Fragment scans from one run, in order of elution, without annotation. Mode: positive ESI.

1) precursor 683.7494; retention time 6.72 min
```
(87.0421, 3.4)
(89.0580, 16.9)
(102.0653, 2.7)
(124.0769, 2.4)
(133.0819, 28.9)
(145.0811, 3.0)
(177.1064, 11.9)
(265.2433, 2.6)
(309.2678, 100.0)
(310.2712, 23.0)
(311.2738, 2.8)
```

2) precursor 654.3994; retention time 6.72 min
```
(87.0424, 3.3)
(89.0578, 17.3)
(95.0832, 2.0)
(101.0569, 2.3)
(102.0648, 2.0)
(124.0775, 2.9)
(133.0819, 28.1)
(145.0817, 3.3)
(177.1066, 11.3)
(221.1310, 2.0)
(265.2432, 2.4)
(309.2679, 100.0)
(310.2713, 22.1)
(311.2744, 3.2)
```

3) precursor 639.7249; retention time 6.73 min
```
(87.0426, 3.7)
(89.0581, 19.9)
(101.0574, 2.3)
(102.0651, 2.6)
(124.0772, 2.6)
(131.0665, 2.2)
(133.0819, 28.7)
(145.0816, 3.5)
(155.0952, 2.1)
(177.1062, 10.4)
(265.2438, 2.6)
(309.2680, 100.0)
(310.2717, 23.6)
(311.2745, 3.1)
```

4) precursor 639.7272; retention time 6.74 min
```
(87.0424, 3.5)
(89.0580, 20.0)
(95.0837, 2.3)
(101.0575, 2.1)
(102.0652, 2.5)
(124.0773, 2.5)
(133.0821, 29.1)
(134.0852, 2.0)
(145.0815, 3.9)
(177.1069, 10.7)
(265.2444, 2.7)
(309.2685, 100.0)
(310.2721, 23.1)
(311.2744, 3.2)
```

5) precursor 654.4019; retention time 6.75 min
```
(87.0425, 3.6)
(89.0580, 18.8)
(101.0572, 2.2)
(102.0654, 2.4)
(124.0775, 2.6)
(131.0665, 2.1)
(133.0822, 29.6)
(134.0854, 2.1)
(145.0818, 3.5)
(177.1066, 11.6)
(265.2430, 2.1)
(309.2686, 100.0)
(310.2722, 22.7)
(311.2739, 3.3)
```

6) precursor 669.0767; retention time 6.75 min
```
(87.0425, 2.6)
(89.0580, 20.1)
(101.0574, 2.2)
(102.0652, 2.8)
(133.0820, 29.9)
(134.0851, 2.6)
(145.0818, 3.2)
(177.1063, 11.8)
(221.1311, 2.0)
(265.2438, 2.4)
(309.2683, 100.0)
(310.2714, 24.1)
(311.2745, 3.3)
```

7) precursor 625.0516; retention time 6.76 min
```
(89.0581, 7.0)
(133.0821, 10.6)
(177.1065, 4.1)
(309.2682, 34.7)
(310.2719, 7.7)
(393.9562, 2.0)
(455.9722, 2.0)
(475.9758, 2.3)
(477.9724, 4.3)
(539.9870, 11.3)
(557.9965, 4.2)
(622.0070, 100.0)
(623.0098, 19.0)
```

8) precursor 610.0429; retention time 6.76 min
```
(87.0424, 4.0)
(89.0581, 22.1)
(95.0837, 2.6)
(101.0570, 2.3)
(102.0652, 2.7)
(124.0772, 2.2)
(133.0822, 29.4)
(145.0816, 3.1)
(177.1066, 10.1)
(265.2440, 2.5)
(309.2685, 100.0)
(310.2719, 22.0)
(311.2758, 2.8)
```

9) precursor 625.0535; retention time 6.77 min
```
(89.0583, 5.3)
(133.0824, 6.6)
(177.1077, 2.5)
(309.2694, 23.2)
(310.2726, 5.5)
(393.9572, 2.1)
(475.9791, 2.3)
(477.9734, 3.8)
(539.9877, 10.7)
(557.9983, 3.7)
(622.0086, 100.0)
(623.0116, 19.1)
```

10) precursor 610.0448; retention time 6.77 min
```
(87.0432, 3.9)
(89.0583, 19.2)
(95.0842, 2.5)
(97.0988, 2.0)
(101.0570, 2.8)
(102.0652, 2.5)
(133.0825, 31.2)
(145.0818, 3.3)
(177.1066, 10.3)
(265.2447, 2.0)
(309.2692, 100.0)
(310.2727, 20.0)
(311.2769, 2.5)
```

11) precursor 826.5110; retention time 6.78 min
```
(87.0421, 2.9)
(89.0582, 12.0)
(133.0825, 26.7)
(145.0825, 2.3)
(175.0917, 2.3)
(177.1069, 12.7)
(221.1324, 2.2)
(309.2690, 100.0)
(310.2726, 23.4)
(311.2749, 3.0)
(823.4741, 15.2)
(823.9766, 14.7)
(824.4783, 8.1)
(824.9823, 3.1)
```

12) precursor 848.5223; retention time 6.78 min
```
(87.0425, 2.3)
(89.0583, 11.7)
(131.0678, 2.1)
(133.0825, 25.3)
(145.0814, 2.3)
(177.1072, 12.3)
(221.1318, 3.0)
(309.2692, 100.0)
(310.2723, 22.3)
(311.2759, 3.5)
(845.4877, 15.4)
(845.9899, 16.1)
(846.4919, 8.8)
(846.9939, 3.9)
```

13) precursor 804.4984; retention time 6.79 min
```
(87.0428, 2.3)
(89.0584, 12.5)
(133.0825, 26.6)
(175.0912, 2.3)
(177.1070, 12.3)
(221.1314, 2.7)
(309.2690, 100.0)
(310.2728, 23.9)
(311.2760, 3.0)
(801.4628, 14.8)
(801.9633, 14.7)
(802.4659, 8.0)
(802.9672, 3.5)
```

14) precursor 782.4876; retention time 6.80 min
```
(89.0584, 14.4)
(133.0827, 24.2)
(145.0828, 2.5)
(177.1077, 11.2)
(221.1322, 2.3)
(309.2699, 100.0)
(310.2736, 21.8)
(311.2757, 3.4)
(778.7828, 2.3)
(779.1190, 3.3)
(779.4533, 18.8)
(779.9557, 15.5)
(780.4552, 7.6)
(780.9573, 2.8)
```

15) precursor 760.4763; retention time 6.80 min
```
(87.0435, 2.3)
(89.0584, 17.2)
(133.0828, 28.5)
(134.0863, 2.1)
(145.0816, 2.4)
(177.1072, 13.0)
(221.1331, 3.4)
(309.2703, 100.0)
(310.2738, 24.5)
(311.2766, 2.7)
(421.2197, 9.7)
(757.4399, 16.1)
(757.9418, 13.7)
(758.4437, 6.9)
```

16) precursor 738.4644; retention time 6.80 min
```
(87.0432, 3.9)
(89.0584, 16.4)
(133.0827, 28.6)
(177.1076, 12.3)
(309.2704, 100.0)
(310.2733, 21.8)
(311.2747, 2.8)
(325.2650, 3.3)
(734.7563, 5.7)
(735.0910, 9.9)
(735.4283, 20.8)
(735.7581, 3.4)
(735.9298, 11.5)
(736.4301, 5.9)
```

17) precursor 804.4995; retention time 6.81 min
```
(87.0429, 2.4)
(89.0586, 14.7)
(133.0829, 28.4)
(134.0860, 2.6)
(145.0827, 2.7)
(177.1075, 14.2)
(221.1325, 3.1)
(309.2701, 100.0)
(310.2744, 22.0)
(311.2760, 3.3)
(801.4663, 19.1)
(801.9680, 16.7)
(802.4674, 9.2)
(802.9680, 3.7)
```

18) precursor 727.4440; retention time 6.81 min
```
(87.0428, 3.4)
(89.0584, 25.0)
(133.0828, 40.4)
(134.0860, 3.7)
(163.0714, 4.6)
(177.1078, 14.6)
(195.1177, 4.3)
(239.1436, 3.8)
(309.2702, 100.0)
(310.2735, 22.4)
(325.2639, 11.8)
(383.1014, 3.3)
(724.4271, 3.2)
(725.4125, 3.5)
```

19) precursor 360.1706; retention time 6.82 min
```
(105.0318, 96.4)
(106.0350, 7.3)
(163.0716, 100.0)
(164.0751, 9.5)
(178.9979, 4.3)
(197.0068, 7.4)
(215.0175, 10.3)
(319.0418, 2.8)
```

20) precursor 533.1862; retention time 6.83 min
```
(105.0318, 82.9)
(163.0715, 100.0)
(215.0181, 12.8)
(301.1010, 29.3)
(319.0408, 11.9)
(362.1176, 79.7)
(363.1211, 10.3)
(381.0904, 14.3)
(399.1006, 53.8)
(400.1031, 14.0)
(503.1246, 87.4)
(504.1271, 26.8)
(521.1334, 34.5)
(522.1373, 13.3)
```

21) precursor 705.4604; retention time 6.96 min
```
(89.0633, 48.7)
(102.0715, 15.5)
(121.0684, 23.5)
(124.0847, 16.3)
(133.0900, 89.6)
(177.1174, 40.7)
(247.2115, 40.0)
(291.2384, 28.9)
(309.2868, 100.0)
(310.2904, 37.0)
(701.9578, 72.8)
(702.4434, 72.8)
(702.9380, 47.4)
(703.4399, 21.5)
```

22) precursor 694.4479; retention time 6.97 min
```
(89.0633, 31.4)
(121.0687, 8.9)
(133.0897, 56.8)
(144.0815, 17.8)
(166.0949, 13.7)
(177.1175, 26.9)
(221.1439, 8.7)
(247.2119, 26.9)
(291.2391, 22.1)
(309.2864, 100.0)
(310.2899, 33.6)
(407.2135, 12.4)
(451.2401, 13.4)
(495.2675, 9.6)
```

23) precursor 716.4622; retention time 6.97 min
```
(89.0632, 31.0)
(121.0683, 9.7)
(133.0901, 51.4)
(144.0815, 16.1)
(166.0957, 10.7)
(177.1169, 24.2)
(221.1442, 7.7)
(247.2119, 22.3)
(291.2399, 20.3)
(309.2867, 100.0)
(310.2906, 29.3)
(407.2139, 8.6)
(451.2404, 12.1)
(495.2676, 7.3)
```

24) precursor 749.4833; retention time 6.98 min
```
(89.0634, 31.5)
(121.0684, 9.8)
(133.0900, 56.8)
(177.1169, 25.9)
(227.2066, 9.5)
(247.2120, 24.5)
(291.2392, 18.6)
(309.2865, 77.2)
(310.2903, 28.3)
(745.4852, 19.6)
(745.9854, 100.0)
(746.4821, 78.4)
(746.9778, 37.1)
(747.4783, 15.7)
```

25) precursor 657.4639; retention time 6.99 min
```
(89.0646, 12.7)
(121.0709, 2.8)
(124.0867, 3.3)
(133.0921, 21.4)
(144.0838, 2.6)
(177.1199, 9.3)
(247.2166, 4.2)
(291.2443, 3.0)
(309.2916, 100.0)
(310.2947, 21.2)
(311.2983, 2.7)
(654.4297, 20.2)
(654.9312, 13.0)
(655.4333, 6.1)
```

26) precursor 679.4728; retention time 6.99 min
```
(89.0646, 12.6)
(102.0732, 3.4)
(124.0867, 3.2)
(133.0920, 22.6)
(144.0840, 3.5)
(166.0975, 3.2)
(177.1198, 11.0)
(247.2161, 4.4)
(309.2915, 100.0)
(310.2952, 23.7)
(311.2979, 3.2)
(676.4440, 23.3)
(676.9460, 16.8)
(677.4503, 8.5)
```

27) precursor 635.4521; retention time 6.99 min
```
(89.0646, 11.2)
(102.0733, 2.6)
(121.0705, 2.4)
(124.0868, 3.2)
(133.0921, 19.9)
(177.1203, 8.4)
(247.2162, 3.6)
(291.2434, 2.4)
(309.2917, 100.0)
(310.2950, 23.4)
(311.2980, 3.0)
(632.4162, 19.9)
(632.9180, 12.6)
(633.4219, 6.1)
```

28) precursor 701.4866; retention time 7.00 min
```
(87.0488, 3.2)
(89.0648, 15.7)
(124.0866, 3.7)
(133.0923, 24.4)
(144.0836, 5.0)
(166.0977, 3.7)
(177.1200, 11.9)
(247.2163, 4.6)
(291.2452, 4.0)
(309.2918, 100.0)
(310.2960, 21.5)
(698.4582, 25.8)
(698.9610, 17.9)
(699.4603, 9.0)
```

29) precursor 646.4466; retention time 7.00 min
```
(89.0647, 11.6)
(133.0919, 16.5)
(144.0833, 4.5)
(166.0981, 2.7)
(177.1200, 9.9)
(221.1481, 2.5)
(247.2164, 3.8)
(265.2647, 2.5)
(291.2445, 2.7)
(309.2921, 100.0)
(310.2953, 22.9)
(311.2992, 3.2)
(393.2253, 2.5)
(643.4389, 3.0)
```

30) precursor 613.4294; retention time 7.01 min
```
(89.0640, 12.6)
(102.0724, 2.5)
(124.0859, 2.7)
(133.0914, 19.0)
(177.1191, 7.1)
(247.2145, 2.4)
(265.2618, 2.4)
(309.2893, 100.0)
(310.2925, 24.0)
(311.2963, 3.3)
(610.3973, 21.3)
(610.8993, 13.8)
(611.4007, 7.3)
```

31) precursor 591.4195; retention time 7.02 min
```
(87.0484, 2.2)
(89.0643, 11.0)
(102.0724, 2.5)
(124.0857, 2.4)
(133.0911, 16.6)
(177.1186, 6.0)
(247.2141, 2.2)
(265.2617, 2.3)
(309.2897, 100.0)
(310.2929, 22.8)
(311.2968, 2.7)
(588.3842, 18.2)
(588.8853, 11.8)
(589.3880, 6.9)
```

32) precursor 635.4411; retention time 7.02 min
```
(89.0643, 11.9)
(102.0725, 2.9)
(124.0859, 2.5)
(133.0911, 19.4)
(144.0822, 3.0)
(166.0969, 2.8)
(177.1187, 8.4)
(247.2137, 3.0)
(309.2895, 100.0)
(310.2930, 22.7)
(311.2964, 2.7)
(632.4115, 24.9)
(632.9138, 16.3)
(633.4175, 8.4)
```

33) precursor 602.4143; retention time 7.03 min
```
(89.0643, 11.0)
(95.0904, 2.6)
(133.0912, 16.0)
(144.0824, 3.6)
(155.0166, 2.8)
(166.0977, 2.7)
(177.1188, 8.0)
(247.2130, 2.5)
(265.2635, 2.3)
(309.2897, 100.0)
(310.2932, 22.6)
(311.2971, 2.7)
(341.3172, 20.6)
(342.3211, 4.4)
```

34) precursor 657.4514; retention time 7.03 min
```
(89.0645, 13.5)
(102.0717, 2.8)
(121.0696, 3.2)
(133.0912, 25.4)
(144.0825, 4.6)
(177.1188, 11.6)
(221.1462, 3.0)
(247.2154, 4.2)
(291.2422, 2.7)
(309.2892, 100.0)
(310.2928, 22.4)
(654.4255, 22.1)
(654.9291, 15.6)
(655.4266, 6.9)
```

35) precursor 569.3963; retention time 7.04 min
```
(83.0892, 2.3)
(89.0637, 12.1)
(121.0683, 2.5)
(133.0907, 16.9)
(177.1178, 6.9)
(247.2124, 2.7)
(265.2607, 2.8)
(309.2877, 100.0)
(310.2915, 21.8)
(311.2945, 3.0)
(566.3669, 14.2)
(566.8689, 10.3)
(567.2357, 8.3)
(567.3699, 4.5)
```

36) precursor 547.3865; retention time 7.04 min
```
(89.0634, 10.8)
(95.0901, 2.7)
(105.0371, 2.6)
(133.0903, 14.6)
(149.0645, 9.7)
(163.0806, 7.2)
(177.1175, 5.0)
(265.2591, 2.5)
(309.2875, 100.0)
(310.2909, 23.1)
(311.2961, 2.8)
(544.3520, 14.2)
(544.8542, 10.0)
(545.3602, 6.6)
```

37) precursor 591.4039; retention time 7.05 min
```
(89.0636, 14.1)
(121.0687, 2.8)
(124.0847, 2.6)
(133.0906, 18.5)
(144.0817, 3.4)
(177.1182, 7.5)
(247.2126, 3.1)
(291.2401, 2.5)
(309.2873, 100.0)
(310.2907, 23.4)
(311.2944, 3.1)
(588.3806, 17.2)
(588.8815, 12.5)
(589.3928, 7.6)
```

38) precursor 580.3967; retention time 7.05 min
```
(87.0481, 2.9)
(89.0638, 12.2)
(95.0896, 2.4)
(121.0696, 2.3)
(133.0901, 16.9)
(144.0821, 3.5)
(155.0143, 2.1)
(177.1183, 6.5)
(247.2127, 3.5)
(265.2589, 2.8)
(309.2870, 100.0)
(310.2908, 22.7)
(311.2933, 2.6)
(578.3862, 2.1)
```

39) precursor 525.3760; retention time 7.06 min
```
(89.0638, 11.6)
(133.0903, 14.0)
(155.0152, 5.3)
(173.0262, 5.4)
(177.1177, 4.8)
(184.0782, 5.4)
(309.2875, 100.0)
(310.2903, 23.2)
(341.3146, 45.0)
(342.3169, 10.8)
(354.3103, 6.0)
(522.3381, 12.8)
(522.8401, 8.8)
(523.3429, 4.6)
```

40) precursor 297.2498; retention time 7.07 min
```
(67.0585, 6.9)
(81.0735, 21.2)
(93.0734, 9.7)
(95.0889, 35.6)
(109.1048, 18.7)
(113.0639, 6.3)
(121.1059, 8.9)
(135.1208, 13.9)
(155.1488, 8.3)
(169.1275, 41.1)
(169.1635, 33.6)
(183.1430, 100.0)
(184.1467, 10.5)
(251.2428, 16.3)
```

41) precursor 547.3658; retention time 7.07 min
```
(89.0636, 13.0)
(105.0360, 4.7)
(121.0688, 4.6)
(133.0891, 18.2)
(144.0818, 3.7)
(149.0642, 17.1)
(163.0798, 10.8)
(177.1178, 7.1)
(309.2863, 100.0)
(310.2905, 23.4)
(544.3529, 18.4)
(544.8542, 9.8)
(545.3763, 17.3)
(547.3597, 93.9)
```

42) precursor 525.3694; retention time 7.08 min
```
(89.0632, 12.9)
(98.9878, 6.8)
(133.0898, 15.2)
(155.0155, 17.3)
(173.0257, 11.8)
(177.1171, 6.7)
(184.0775, 6.4)
(309.2870, 88.1)
(310.2910, 19.9)
(341.3131, 100.0)
(342.3173, 18.8)
(354.3098, 12.8)
(522.3378, 14.4)
(522.8400, 11.8)
```

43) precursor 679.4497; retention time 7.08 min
```
(89.0632, 16.0)
(133.0893, 22.0)
(144.0815, 4.8)
(177.1174, 10.8)
(247.2120, 5.3)
(291.2384, 6.2)
(309.2866, 64.4)
(310.2921, 15.7)
(337.1135, 5.1)
(365.1454, 11.4)
(676.4330, 14.0)
(676.9328, 7.6)
(677.4561, 16.2)
(679.4432, 100.0)
```

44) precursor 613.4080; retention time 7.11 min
```
(89.0631, 25.3)
(121.0682, 5.6)
(133.0890, 35.2)
(144.0816, 7.1)
(149.0631, 7.6)
(177.1165, 17.6)
(241.2200, 8.1)
(309.2844, 100.0)
(310.2885, 25.4)
(319.2305, 84.8)
(320.2339, 13.1)
(610.3848, 20.4)
(610.8957, 10.1)
(611.3838, 9.6)
```

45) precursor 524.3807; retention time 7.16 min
```
(86.1004, 4.3)
(89.0628, 9.8)
(104.1099, 21.3)
(125.0033, 6.1)
(133.0892, 13.3)
(184.0775, 100.0)
(185.0802, 5.8)
(239.1541, 6.4)
(309.2853, 10.4)
(341.3116, 22.0)
(506.3703, 4.5)
(521.3187, 8.9)
(522.3236, 5.4)
(524.3812, 24.4)
```

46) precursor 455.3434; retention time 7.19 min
```
(85.1069, 0.9)
(89.0625, 2.7)
(121.0681, 0.8)
(133.0901, 1.8)
(165.0950, 0.7)
(173.0827, 1.4)
(241.2250, 0.9)
(251.0619, 1.0)
(291.2395, 0.8)
(309.2823, 0.9)
(452.2846, 0.6)
(453.3037, 14.2)
(453.8032, 6.2)
(455.3439, 100.0)
```

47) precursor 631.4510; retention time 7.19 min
```
(89.0632, 5.2)
(131.0737, 1.5)
(133.0896, 6.4)
(177.1156, 3.4)
(247.2113, 1.3)
(261.2281, 1.5)
(309.2853, 1.7)
(325.2798, 2.6)
(337.1117, 7.1)
(337.3171, 2.0)
(612.3959, 2.1)
(629.4137, 15.4)
(629.9127, 7.1)
(631.4517, 100.0)
```

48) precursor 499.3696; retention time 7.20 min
```
(89.0613, 1.9)
(133.0886, 2.3)
(177.1158, 0.7)
(217.1089, 1.6)
(241.2199, 0.7)
(325.2820, 0.9)
(397.1804, 0.8)
(415.1899, 4.1)
(416.1924, 0.6)
(433.2052, 3.4)
(451.2119, 1.3)
(497.3302, 20.8)
(497.8324, 8.6)
(499.3698, 100.0)
```

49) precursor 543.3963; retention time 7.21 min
```
(89.0628, 3.3)
(102.0707, 0.8)
(133.0892, 3.9)
(177.1163, 1.4)
(241.2206, 0.8)
(247.2102, 0.8)
(261.1374, 1.3)
(325.2806, 2.4)
(524.3348, 3.8)
(524.8398, 2.0)
(525.3376, 1.0)
(541.3565, 30.1)
(541.8571, 15.1)
(543.3969, 100.0)
```

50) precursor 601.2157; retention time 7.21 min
```
(89.0630, 2.7)
(133.0893, 4.2)
(177.1150, 2.0)
(233.0831, 16.3)
(234.0857, 2.2)
(261.1145, 1.0)
(261.2268, 1.0)
(381.1017, 19.4)
(382.1053, 4.1)
(409.1304, 0.9)
(479.1759, 10.1)
(480.1779, 3.4)
(599.3904, 2.4)
(601.2156, 100.0)
```

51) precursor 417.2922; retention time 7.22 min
```
(83.0522, 36.5)
(105.0341, 18.0)
(109.1049, 32.9)
(111.0471, 100.0)
(127.1160, 84.2)
(129.0571, 63.6)
(133.0893, 22.5)
(151.0777, 28.8)
(169.0187, 37.5)
(191.1125, 19.3)
(273.1736, 59.0)
(309.2823, 17.3)
(415.1931, 29.6)
(415.3101, 17.2)
```

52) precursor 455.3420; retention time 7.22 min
```
(85.1045, 2.6)
(87.0465, 2.9)
(89.0635, 12.8)
(109.1042, 2.8)
(121.0666, 3.3)
(133.0891, 16.2)
(149.1328, 2.7)
(161.1375, 2.8)
(173.0822, 3.2)
(251.0633, 3.6)
(275.1187, 4.6)
(453.3035, 75.8)
(453.8055, 38.5)
(455.3436, 100.0)
```

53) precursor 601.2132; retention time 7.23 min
```
(89.0623, 3.1)
(133.0891, 4.2)
(149.0632, 1.1)
(177.1158, 1.8)
(233.0823, 19.7)
(234.0858, 2.3)
(261.1147, 1.0)
(381.1007, 24.8)
(382.1043, 4.8)
(409.1288, 1.1)
(479.1746, 14.6)
(480.1776, 4.6)
(599.3911, 2.4)
(601.2140, 100.0)
```

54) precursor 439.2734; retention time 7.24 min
```
(89.0623, 4.1)
(111.0472, 1.4)
(133.0888, 5.2)
(183.0703, 1.2)
(219.0936, 1.1)
(237.1034, 3.9)
(239.1520, 3.1)
(261.1023, 1.4)
(279.1126, 1.1)
(347.1400, 1.3)
(415.1883, 1.3)
(436.2649, 1.1)
(436.7679, 1.9)
(439.2736, 100.0)
```

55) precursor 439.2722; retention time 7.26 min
```
(71.0900, 1.9)
(89.0615, 9.5)
(111.0491, 1.6)
(133.0881, 6.5)
(177.1169, 2.8)
(219.0922, 2.4)
(237.1046, 7.3)
(261.1049, 2.7)
(279.1173, 1.9)
(347.1431, 2.6)
(365.1497, 3.7)
(436.2687, 2.2)
(436.7665, 1.7)
(439.2737, 100.0)
```

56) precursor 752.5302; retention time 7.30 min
```
(337.1089, 1.7)
(717.4807, 1.4)
(749.5096, 1.3)
(752.5325, 100.0)
```

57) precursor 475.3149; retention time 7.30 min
```
(85.1042, 3.9)
(87.0474, 3.2)
(89.0621, 11.3)
(133.0889, 14.1)
(144.0808, 2.9)
(177.1154, 6.7)
(251.0828, 2.4)
(277.1019, 3.0)
(450.2886, 2.9)
(472.3050, 37.0)
(472.8058, 28.2)
(473.3488, 18.6)
(473.8138, 2.3)
(475.3142, 100.0)
```

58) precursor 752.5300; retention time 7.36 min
```
(751.5277, 100.0)
(752.5308, 39.2)
```

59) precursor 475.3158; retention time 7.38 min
```
(89.0614, 12.6)
(102.0689, 4.0)
(124.0845, 3.6)
(133.0887, 18.6)
(177.1131, 5.6)
(207.0592, 3.4)
(251.0850, 5.0)
(450.2920, 7.1)
(450.7945, 3.9)
(472.3025, 53.8)
(472.8053, 38.6)
(473.3497, 100.0)
(473.8079, 3.5)
(475.3117, 88.8)
```

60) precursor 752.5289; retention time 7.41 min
```
(751.5258, 100.0)
(752.5295, 38.3)
```

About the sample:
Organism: Homo sapiens
MS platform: maXis
Preparation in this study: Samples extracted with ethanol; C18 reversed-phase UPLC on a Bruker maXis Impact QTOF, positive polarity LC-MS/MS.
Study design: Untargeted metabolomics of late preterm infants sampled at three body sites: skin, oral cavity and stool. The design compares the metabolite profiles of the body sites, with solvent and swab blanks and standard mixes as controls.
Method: C18 RP-UPLC maXis Impact positive mode
Clinical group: healthy late preterm infant
Material: feces
Keywords: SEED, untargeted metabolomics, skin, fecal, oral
